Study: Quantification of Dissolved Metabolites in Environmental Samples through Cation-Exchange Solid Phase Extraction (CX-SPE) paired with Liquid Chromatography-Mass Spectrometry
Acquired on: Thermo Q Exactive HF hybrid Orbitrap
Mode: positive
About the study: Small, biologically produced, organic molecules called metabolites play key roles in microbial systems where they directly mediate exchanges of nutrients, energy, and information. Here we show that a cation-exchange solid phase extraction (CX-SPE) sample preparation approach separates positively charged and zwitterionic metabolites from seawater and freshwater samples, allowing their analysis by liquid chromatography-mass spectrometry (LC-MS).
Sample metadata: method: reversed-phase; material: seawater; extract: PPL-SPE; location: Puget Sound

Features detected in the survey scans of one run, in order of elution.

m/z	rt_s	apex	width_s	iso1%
169.076	433	8.4e4	3	-
337.144	433	7.0e4	3	-
217.144	433	1.4e5	3	-
153.128	433	7.7e4	4	-
189.589	433	6.9e4	3	-
212.165	434	4.1e5	3	12
230.176	434	3.3e5	3	11
101.985	434	1.2e5	456	-
260.114	434	1.1e5	71	-
364.191	434	1.8e5	8	-
365.196	434	8.2e4	10	-
177.091	435	3.0e5	4	15
125.038	435	1.7e5	515	-
199.030	436	3.6e5	358	-
220.079	436	1.1e5	31	-
152.995	436	1.6e5	573	-
335.122	436	7.4e4	3	-
166.112	436	7.2e4	6	-
256.046	437	1.8e5	25	14
216.097	437	1.2e5	13	-
246.128	437	9.2e4	3	-
312.196	438	1.3e5	11	25
257.081	438	9.1e4	4	-
320.165	439	1.3e5	14	-
223.064	439	1.5e5	25	-
139.112	440	9.4e4	5	-
157.123	440	7.3e4	5	-
194.975	441	1.2e5	393	-
255.944	441	8.7e4	406	-
229.086	442	1.4e5	39	19
151.148	442	7.8e4	4	-
216.196	444	1.9e5	3	13
268.181	444	1.4e5	3	25
180.102	444	8.4e4	4	-
293.165	444	7.5e4	3	-
183.138	444	7.4e4	4	-
216.095	445	1.3e5	14	-
94.547	445	6.5e4	4	-
194.154	445	8.8e4	4	-
114.039	445	7.5e4	29	-
